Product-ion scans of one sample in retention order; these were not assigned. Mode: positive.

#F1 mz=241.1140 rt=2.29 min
81.0689 (28), 83.0225 (26), 95.0519 (26), 181.0827 (100), 194.8915 (26), 195.0896 (26), 197.1289 (41), 198.0802 (29), 203.0435 (26), 235.0463 (31)

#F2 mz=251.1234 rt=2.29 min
163.1038 (18), 168.0050 (18), 177.0729 (21), 178.2002 (16), 196.0853 (16), 197.1821 (22), 232.0924 (18), 233.1093 (17), 240.0918 (17), 251.1252 (100)

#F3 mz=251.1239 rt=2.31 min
123.1157 (12), 137.0549 (18), 173.0781 (12), 177.0305 (11), 179.0034 (16), 215.0647 (9), 219.0582 (11), 243.0614 (10), 249.0741 (10), 251.1235 (100)

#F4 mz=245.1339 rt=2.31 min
86.0955 (65), 101.0604 (21), 115.0843 (20), 120.0915 (22), 124.1159 (22), 168.0514 (22), 198.1250 (24), 223.0618 (25), 232.0560 (21), 245.1365 (100)

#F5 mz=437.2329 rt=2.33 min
175.0342 (14), 195.0881 (29), 223.1480 (12), 238.1180 (12), 239.1214 (15), 247.0867 (13), 319.8739 (12), 421.2186 (12), 435.2068 (14), 437.2371 (100)

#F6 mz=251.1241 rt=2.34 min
85.1069 (15), 103.0790 (18), 121.0377 (16), 156.0769 (15), 199.1150 (17), 205.1331 (18), 207.1390 (17), 225.0517 (16), 240.0948 (18), 251.1252 (100)

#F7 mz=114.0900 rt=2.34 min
94.0323 (4), 114.0911 (100)

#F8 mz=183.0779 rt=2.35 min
97.9653 (15), 125.0622 (9), 137.0921 (10), 141.9570 (14), 143.9977 (12), 152.0603 (9), 159.9726 (9), 167.0672 (9), 172.0897 (9), 183.0777 (100)

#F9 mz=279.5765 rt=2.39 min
143.0751 (43), 151.0755 (37), 199.1461 (37), 211.1196 (37), 224.0559 (39), 232.1502 (37), 242.1317 (39), 259.0627 (100), 268.0703 (72), 278.0652 (41)

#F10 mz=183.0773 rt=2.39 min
97.9690 (100), 127.9792 (25), 141.9611 (56), 143.9573 (30), 155.1065 (25), 159.9719 (42), 161.0718 (27), 165.0905 (28), 171.0573 (28), 183.0759 (78)

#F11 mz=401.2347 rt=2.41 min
130.0725 (48), 133.0853 (100), 176.1155 (55), 200.9391 (52), 233.1373 (52), 241.1662 (51), 243.1297 (63), 317.0894 (57), 394.2095 (54), 401.2369 (80)

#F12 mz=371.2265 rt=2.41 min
133.0903 (32), 145.0984 (24), 188.0648 (26), 251.1704 (26), 283.1713 (25), 305.1058 (24), 305.9477 (24), 345.1200 (25), 369.2607 (35), 371.2284 (100)

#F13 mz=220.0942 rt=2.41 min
98.0697 (12), 111.0808 (12), 138.0914 (13), 160.0151 (11), 172.0559 (11), 174.0667 (15), 180.0194 (11), 186.0206 (11), 197.0591 (12), 220.0954 (100)

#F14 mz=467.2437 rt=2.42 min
136.0595 (9), 209.0804 (10), 236.8893 (10), 287.1415 (10), 295.1180 (10), 306.1043 (12), 328.1094 (10), 374.1953 (10), 423.1693 (10), 467.2460 (100)

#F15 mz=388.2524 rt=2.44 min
89.0605 (38), 149.0180 (47), 149.0933 (50), 153.9932 (34), 207.1377 (72), 225.1416 (60), 273.0076 (36), 298.2275 (35), 306.1604 (39), 371.2276 (100)

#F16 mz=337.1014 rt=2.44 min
120.0807 (64), 125.0179 (70), 147.0614 (100), 206.0580 (76), 219.0438 (63), 243.1362 (74), 284.0074 (83), 290.1546 (73), 295.2038 (70), 337.1038 (70)

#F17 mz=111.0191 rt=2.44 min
82.0162 (48), 88.0258 (58), 89.0008 (59), 96.9496 (50), 97.0064 (100), 97.0300 (51), 100.0133 (91), 102.0131 (53), 102.0312 (36), 109.0160 (55)

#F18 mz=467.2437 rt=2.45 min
268.1299 (8), 275.0965 (6), 310.8340 (8), 341.0728 (7), 345.1464 (7), 423.1494 (8), 425.2111 (7), 461.4251 (9), 465.1896 (13), 467.2460 (100)

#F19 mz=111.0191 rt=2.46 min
79.0196 (41), 82.0216 (30), 87.0057 (39), 88.0047 (31), 99.0110 (50), 100.0150 (100), 100.0327 (34), 100.0845 (30), 109.0161 (32), 111.0196 (31)

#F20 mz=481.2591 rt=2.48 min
137.0643 (8), 199.9923 (8), 205.0962 (10), 217.0875 (9), 243.9559 (8), 252.1081 (9), 270.1670 (8), 315.1256 (8), 325.0524 (8), 481.2625 (100)

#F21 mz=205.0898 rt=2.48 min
93.0698 (9), 125.0912 (7), 135.0585 (10), 159.1109 (9), 161.0642 (15), 183.0784 (12), 189.0431 (8), 195.0027 (11), 195.1000 (9), 205.0903 (100)

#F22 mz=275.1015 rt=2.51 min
127.8441 (29), 130.0680 (24), 156.0821 (32), 159.0898 (90), 184.0785 (47), 185.0757 (24), 188.0689 (40), 188.9693 (28), 202.0876 (100), 275.1018 (33)

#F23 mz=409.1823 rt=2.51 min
147.1217 (26), 179.0621 (27), 181.0484 (27), 182.0922 (42), 216.0466 (29), 233.0668 (27), 241.1138 (28), 260.0412 (29), 407.1877 (100), 409.1881 (72)

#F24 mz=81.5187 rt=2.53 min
79.0178 (100)

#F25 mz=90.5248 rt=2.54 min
79.0158 (100), 79.9955 (29), 88.0027 (46), 88.0228 (79)

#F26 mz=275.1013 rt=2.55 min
142.0674 (27), 159.0924 (85), 168.0779 (33), 185.0791 (35), 194.0596 (47), 194.0770 (27), 202.0848 (100), 231.1080 (29), 258.0687 (44), 275.1012 (92)

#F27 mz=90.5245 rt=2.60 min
79.0176 (32), 86.0219 (40), 88.0221 (100)

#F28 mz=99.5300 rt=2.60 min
79.0151 (100), 82.9922 (15), 88.0237 (92), 91.1008 (26), 96.0061 (60), 96.0306 (13), 97.0083 (41), 97.0306 (58)

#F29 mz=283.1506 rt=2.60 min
137.0596 (27), 139.1481 (27), 143.0059 (29), 171.0757 (24), 172.1055 (24), 175.1158 (25), 222.0849 (24), 229.0673 (25), 265.1403 (62), 283.1534 (100)

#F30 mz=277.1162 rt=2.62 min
86.0951 (48), 120.0797 (100), 166.0849 (63), 186.0901 (32), 223.1034 (25), 231.1116 (70), 248.0826 (28), 251.0789 (25), 255.0236 (30), 277.1181 (79)

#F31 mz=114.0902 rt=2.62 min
79.8994 (7), 110.0742 (10), 114.0906 (100)

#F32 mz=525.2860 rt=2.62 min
254.0330 (7), 262.1124 (7), 281.0265 (7), 281.1299 (8), 283.1457 (7), 323.1427 (12), 378.1285 (7), 393.1275 (7), 445.1416 (7), 525.2921 (100)

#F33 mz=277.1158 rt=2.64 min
86.0931 (27), 99.9868 (27), 109.0989 (20), 120.0800 (100), 166.0847 (54), 167.0846 (36), 186.0880 (29), 216.1437 (27), 231.1126 (33), 277.1172 (96)

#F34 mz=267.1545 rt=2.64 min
158.1150 (16), 175.0740 (15), 187.0780 (15), 209.1173 (15), 231.1225 (16), 237.1098 (17), 246.0710 (20), 248.1013 (16), 249.1129 (25), 267.1558 (100)

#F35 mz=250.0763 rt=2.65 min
91.0514 (35), 112.9893 (34), 133.0514 (34), 157.0846 (36), 191.1057 (63), 192.7718 (35), 212.0400 (36), 228.0740 (39), 245.1197 (38), 250.0758 (100)

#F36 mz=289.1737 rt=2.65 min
136.9780 (29), 191.9492 (25), 194.0838 (26), 228.1735 (23), 237.1098 (24), 242.0818 (23), 244.0832 (26), 246.1731 (100), 281.1399 (26), 282.0984 (26)

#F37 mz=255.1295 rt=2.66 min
86.8768 (10), 109.0596 (11), 169.0487 (11), 195.1000 (100), 195.1284 (12), 210.0278 (10), 236.1455 (10), 243.0893 (10), 246.0929 (13), 255.1305 (31)

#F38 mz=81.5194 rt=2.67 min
79.0162 (100)

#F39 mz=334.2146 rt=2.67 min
120.0817 (13), 129.9204 (15), 132.1050 (14), 160.1333 (37), 201.1266 (14), 215.1273 (100), 216.1282 (23), 219.1378 (13), 305.0971 (13), 315.1078 (14)

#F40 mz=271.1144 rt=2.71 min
99.0417 (14), 121.0946 (14), 182.0963 (27), 189.0648 (17), 190.9825 (15), 193.0612 (15), 203.0405 (17), 211.0614 (15), 249.1168 (30), 271.1156 (100)

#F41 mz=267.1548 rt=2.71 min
149.0626 (14), 154.0768 (12), 159.0738 (18), 193.0813 (11), 204.0399 (14), 231.1228 (16), 249.1112 (76), 250.1249 (19), 251.1323 (15), 267.1557 (100)

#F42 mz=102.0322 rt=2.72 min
79.0160 (100), 80.0186 (10), 84.9600 (6), 88.0224 (75), 89.0242 (13), 91.0249 (12), 97.0274 (35), 100.0295 (11), 100.1082 (4)

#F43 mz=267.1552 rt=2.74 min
175.0632 (17), 187.0705 (26), 203.0677 (18), 204.0749 (19), 207.1162 (20), 208.1115 (18), 219.1024 (28), 249.1105 (90), 257.1064 (25), 267.1581 (100)

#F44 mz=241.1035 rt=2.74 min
105.0668 (21), 121.1056 (21), 168.0204 (21), 177.0490 (21), 195.0944 (21), 199.0974 (37), 224.0974 (21), 230.0684 (22), 239.0199 (24), 241.1040 (100)

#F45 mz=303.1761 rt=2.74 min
132.0993 (19), 139.0394 (11), 143.1169 (30), 189.0732 (13), 191.1065 (19), 215.1307 (25), 231.0687 (13), 266.8308 (15), 277.1497 (11), 303.1780 (100)

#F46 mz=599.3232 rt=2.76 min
249.1096 (7), 339.1760 (5), 367.1374 (7), 367.2099 (5), 429.1388 (7), 494.2613 (6), 555.2021 (5), 596.5698 (7), 597.2923 (8), 599.3265 (100)

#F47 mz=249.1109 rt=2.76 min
141.0870 (21), 157.0682 (21), 161.1020 (22), 171.0679 (22), 175.0738 (20), 198.9915 (22), 203.0718 (45), 227.0386 (31), 231.1077 (44), 249.1132 (100)

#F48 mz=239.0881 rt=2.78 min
139.0495 (11), 145.0648 (5), 175.0684 (5), 179.0800 (5), 195.1388 (5), 215.0617 (5), 215.0821 (7), 217.0802 (5), 221.1161 (5), 239.0887 (100)

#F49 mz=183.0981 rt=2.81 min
97.9698 (34), 99.9709 (37), 102.0230 (32), 118.0392 (32), 123.0435 (52), 141.9614 (45), 149.0542 (31), 159.9692 (44), 172.0871 (34), 183.0983 (100)

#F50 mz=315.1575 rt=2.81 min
109.0637 (36), 149.0629 (35), 166.0860 (39), 211.0731 (73), 212.1703 (34), 223.0884 (37), 225.0902 (54), 279.1362 (100), 280.1448 (49), 297.1514 (42)

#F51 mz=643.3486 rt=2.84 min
335.0529 (9), 374.1104 (10), 383.1957 (10), 528.1398 (12), 539.2061 (9), 549.5657 (9), 553.0798 (10), 595.9622 (10), 641.3119 (11), 643.3505 (100)

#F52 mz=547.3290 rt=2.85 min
89.0599 (29), 133.0855 (49), 134.0891 (14), 177.1129 (15), 221.1414 (14), 503.2876 (22), 526.0247 (13), 526.9932 (18), 545.1943 (17), 547.3318 (100)

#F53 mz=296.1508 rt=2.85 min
132.0434 (10), 145.1105 (9), 177.1710 (8), 217.0482 (9), 246.8773 (11), 263.0151 (9), 267.0586 (9), 272.1268 (10), 273.1225 (10), 296.1507 (100)

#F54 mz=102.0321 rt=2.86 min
79.0166 (100), 82.0215 (12), 84.9528 (10), 88.0223 (90), 89.0214 (14), 91.0220 (15), 97.0279 (50), 98.0323 (9), 99.8993 (8), 100.0285 (12)

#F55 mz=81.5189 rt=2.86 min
79.0178 (53), 79.1700 (100)

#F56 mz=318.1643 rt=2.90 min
111.0746 (15), 124.0783 (15), 174.1007 (14), 177.1139 (14), 188.0676 (23), 195.0667 (15), 199.1264 (22), 266.0416 (15), 288.0665 (15), 318.1661 (100)

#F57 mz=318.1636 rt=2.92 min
89.0650 (8), 116.0713 (12), 132.0754 (12), 133.0840 (9), 181.0507 (23), 198.0775 (10), 212.1184 (9), 281.0633 (9), 301.1515 (12), 318.1655 (100)

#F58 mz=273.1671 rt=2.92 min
155.1064 (19), 168.0798 (49), 183.0980 (27), 249.0491 (40), 252.0797 (18), 254.0712 (22), 257.1385 (22), 263.0699 (18), 263.0990 (18), 273.1669 (100)

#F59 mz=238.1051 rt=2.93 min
84.0764 (61), 109.0950 (65), 120.0819 (100), 120.9590 (72), 134.9406 (74), 149.0689 (68), 166.1015 (66), 183.8717 (60), 205.1675 (73), 228.0565 (71)

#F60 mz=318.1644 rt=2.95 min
89.0578 (24), 97.0299 (14), 117.0727 (12), 133.0873 (21), 177.0554 (21), 177.1048 (13), 223.0819 (12), 245.1546 (13), 297.0599 (13), 318.1686 (100)

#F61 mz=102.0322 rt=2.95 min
79.0157 (20), 79.0496 (8), 82.0233 (11), 88.0217 (100), 90.9300 (14), 91.0268 (18), 97.0276 (17), 100.0315 (23)

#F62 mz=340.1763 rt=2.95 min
120.0785 (23), 143.1227 (11), 151.1220 (11), 162.0103 (11), 183.1546 (11), 281.1168 (12), 309.0784 (22), 318.0986 (12), 337.6703 (15), 340.1775 (100)

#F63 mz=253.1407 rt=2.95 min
111.0780 (14), 136.0364 (14), 180.0997 (13), 193.0850 (20), 210.0424 (13), 221.0690 (13), 222.0851 (17), 243.1826 (17), 248.0922 (15), 253.1406 (100)

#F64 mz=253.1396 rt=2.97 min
84.0856 (8), 153.1201 (7), 158.0876 (7), 201.0972 (8), 202.0438 (7), 207.0533 (13), 220.0729 (8), 221.0838 (8), 235.1284 (7), 253.1414 (100)

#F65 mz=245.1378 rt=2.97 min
86.1235 (17), 89.0609 (14), 97.1005 (24), 120.0823 (15), 125.0935 (15), 185.1288 (15), 201.0775 (16), 212.0721 (16), 229.1247 (14), 245.1376 (100)

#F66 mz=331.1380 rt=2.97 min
101.0574 (90), 144.0767 (78), 166.0862 (46), 185.0840 (61), 223.0709 (41), 255.1024 (43), 295.1216 (65), 301.1442 (54), 329.1757 (56), 331.1403 (100)

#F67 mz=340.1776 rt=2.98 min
87.0439 (12), 121.0992 (8), 156.1045 (9), 181.0500 (12), 208.0856 (9), 210.1174 (9), 249.1434 (8), 270.1214 (9), 338.1676 (17), 340.1766 (100)

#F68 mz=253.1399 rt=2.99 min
137.1273 (12), 139.1107 (10), 157.9775 (9), 170.9587 (12), 179.1234 (10), 217.1157 (12), 223.1303 (11), 224.1214 (10), 235.1467 (12), 253.1415 (100)

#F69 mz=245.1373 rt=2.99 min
103.0731 (37), 125.0957 (100), 171.1013 (54), 198.1195 (33), 204.0500 (34), 205.0963 (34), 218.1492 (37), 230.1411 (41), 233.8027 (44), 245.1352 (46)

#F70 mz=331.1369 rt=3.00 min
89.0592 (94), 91.0534 (59), 181.0464 (100), 182.0507 (49), 188.1058 (77), 232.1268 (61), 277.1218 (61), 313.0804 (50), 329.1270 (62), 329.1609 (60)

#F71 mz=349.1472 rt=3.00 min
120.0797 (37), 129.0550 (42), 144.0695 (34), 157.1356 (41), 185.0796 (78), 203.0920 (100), 217.1186 (34), 229.1421 (73), 254.1378 (34), 331.1377 (85)

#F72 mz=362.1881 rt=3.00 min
89.0582 (14), 131.0732 (13), 133.0653 (13), 151.0779 (14), 163.0725 (13), 166.0887 (13), 215.0269 (13), 235.0933 (11), 341.1351 (11), 362.1911 (100)

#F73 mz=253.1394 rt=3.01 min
97.0593 (11), 121.0991 (14), 156.0771 (14), 172.1004 (14), 202.0975 (12), 211.0675 (11), 211.9822 (11), 221.1015 (28), 235.1369 (17), 253.1432 (100)

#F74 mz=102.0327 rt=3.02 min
79.0160 (57), 88.0220 (100), 91.0283 (19), 91.0705 (9), 97.0260 (49), 100.0347 (23)

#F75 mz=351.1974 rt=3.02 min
89.0599 (94), 97.0260 (55), 133.0869 (88), 166.0910 (55), 178.0489 (59), 188.0995 (84), 232.1302 (56), 309.0818 (65), 349.2451 (59), 351.1984 (100)

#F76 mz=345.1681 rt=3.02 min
86.0958 (21), 133.0653 (31), 137.0594 (100), 163.0766 (86), 181.0481 (25), 187.1381 (19), 213.1603 (26), 295.1318 (41), 305.0747 (20), 312.1017 (22)

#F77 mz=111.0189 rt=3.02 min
82.0197 (50), 88.0032 (56), 88.0215 (43), 91.0074 (57), 96.0054 (55), 97.0240 (58), 99.0101 (54), 100.0123 (100), 101.0064 (48), 106.0197 (59)

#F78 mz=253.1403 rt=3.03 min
125.0601 (8), 132.1028 (9), 177.0915 (9), 190.0488 (9), 195.0862 (10), 207.1068 (9), 211.0791 (9), 231.0265 (12), 236.0906 (11), 253.1407 (100)

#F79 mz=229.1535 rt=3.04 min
93.0699 (32), 145.9292 (32), 146.0855 (32), 163.0480 (33), 168.1351 (77), 186.1480 (100), 187.1499 (37), 208.0769 (44), 211.1419 (32), 213.1215 (34)

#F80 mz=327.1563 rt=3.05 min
137.0609 (100), 163.0683 (51), 177.0412 (49), 203.1031 (42), 211.0704 (61), 215.0969 (47), 287.1012 (43), 295.1229 (66), 314.0773 (53), 327.1602 (80)

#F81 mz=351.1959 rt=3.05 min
89.0590 (38), 91.0895 (25), 133.0840 (43), 144.0758 (65), 181.0597 (29), 188.1025 (100), 251.1295 (25), 267.0879 (27), 283.2195 (26), 309.2113 (25)

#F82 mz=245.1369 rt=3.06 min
81.0707 (7), 97.1012 (19), 125.0959 (21), 171.1013 (17), 189.1122 (14), 205.1190 (13), 227.0956 (10), 227.1249 (28), 228.1301 (9), 245.1386 (100)

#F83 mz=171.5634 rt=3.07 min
116.9843 (10), 125.0956 (10), 129.1096 (10), 131.9997 (14), 141.9773 (11), 151.0534 (10), 155.0635 (13), 159.0724 (10), 160.0560 (50), 169.0621 (100)

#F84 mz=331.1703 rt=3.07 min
110.9801 (10), 137.0386 (9), 140.9807 (12), 174.1507 (10), 194.0506 (12), 255.1349 (9), 273.1653 (10), 310.0928 (28), 319.1695 (10), 331.1733 (100)

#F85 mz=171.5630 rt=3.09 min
97.1003 (24), 131.0012 (29), 141.0396 (24), 150.0113 (56), 155.0611 (28), 160.0572 (26), 160.0880 (26), 162.0581 (23), 169.0604 (100), 170.0608 (29)

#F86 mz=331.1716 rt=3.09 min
86.0920 (7), 127.0396 (7), 197.0561 (7), 236.0627 (7), 255.0678 (7), 261.1138 (7), 273.1596 (10), 310.0893 (18), 328.0967 (7), 331.1712 (100)

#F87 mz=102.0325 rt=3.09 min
79.0156 (79), 82.0106 (18), 84.9564 (12), 87.9448 (20), 88.0221 (100), 89.0025 (10), 91.0277 (18), 97.0295 (25), 99.9270 (19), 100.0346 (23)

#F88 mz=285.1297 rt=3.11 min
86.0948 (15), 114.0921 (13), 166.0425 (12), 168.0798 (13), 185.1233 (15), 199.0927 (13), 200.0655 (13), 203.1740 (13), 252.1302 (15), 285.1278 (100)

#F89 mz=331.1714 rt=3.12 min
137.0667 (14), 167.0674 (13), 201.0040 (10), 248.1060 (9), 256.0556 (15), 273.1620 (12), 305.0573 (9), 310.0855 (27), 329.1505 (10), 331.1740 (100)

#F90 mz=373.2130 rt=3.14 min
109.1014 (12), 133.1022 (11), 135.1164 (19), 156.1022 (10), 175.1471 (21), 193.1565 (18), 211.1701 (100), 212.1703 (17), 221.1180 (10), 373.2088 (10)

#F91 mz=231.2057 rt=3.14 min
139.0498 (29), 139.0756 (28), 153.0488 (32), 170.1515 (37), 171.1586 (40), 174.0433 (32), 191.0655 (30), 208.0686 (32), 212.0723 (37), 231.2069 (100)

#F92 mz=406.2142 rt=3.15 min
112.9703 (3), 133.0829 (4), 167.0699 (6), 219.0318 (3), 247.0085 (3), 310.0920 (7), 328.0986 (3), 395.7330 (3), 404.2030 (5), 406.2167 (100)

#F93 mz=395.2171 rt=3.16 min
89.0578 (92), 133.0844 (54), 166.0890 (100), 177.1090 (36), 188.1024 (89), 210.1154 (69), 221.1431 (41), 232.1307 (97), 254.0615 (33), 393.3170 (53)

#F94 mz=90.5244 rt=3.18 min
79.0175 (94), 79.9439 (8), 87.0643 (9), 88.0207 (100)

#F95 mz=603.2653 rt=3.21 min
209.0475 (13), 227.0584 (35), 228.0641 (5), 245.0695 (52), 246.0707 (6), 263.0793 (15), 415.1627 (100), 416.1659 (25), 417.1711 (6), 433.1631 (5)

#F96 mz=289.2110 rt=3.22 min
170.1540 (100), 171.1572 (13), 208.0741 (3), 227.0538 (4), 289.2124 (48)

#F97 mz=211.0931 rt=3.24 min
84.9694 (11), 153.0539 (11), 162.0103 (9), 169.0670 (12), 172.0561 (9), 175.1108 (10), 187.0837 (10), 187.9585 (10), 201.0747 (11), 211.0942 (100)

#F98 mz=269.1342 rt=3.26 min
95.0841 (32), 120.0785 (37), 127.0690 (32), 129.0238 (34), 165.0695 (51), 209.1144 (58), 247.0776 (54), 257.1035 (35), 262.0059 (32), 269.1336 (100)

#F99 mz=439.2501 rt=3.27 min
133.0867 (94), 134.0935 (74), 144.0751 (76), 188.0996 (82), 254.1413 (73), 298.1414 (54), 395.1033 (51), 398.0123 (51), 428.2119 (52), 439.2564 (100)

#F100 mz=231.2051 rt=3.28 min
126.0905 (21), 144.1053 (20), 167.0571 (18), 167.1188 (28), 170.1527 (89), 173.0652 (23), 175.0870 (21), 188.1659 (22), 201.0549 (20), 231.2057 (100)

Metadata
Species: Homo sapiens
MS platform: maXis
Study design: Molecular traces left on hands and phones were sampled from volunteers, repeated 4 months after a first collection. The study asks how stable personal skin and lifestyle chemistry is on hands and phones over time.
Sample: extract: ethanol-water (1:1); material: hand skin swab; method: maXis Impact, ESI positive; time: 4 months after first collection (Time2)
Dataset: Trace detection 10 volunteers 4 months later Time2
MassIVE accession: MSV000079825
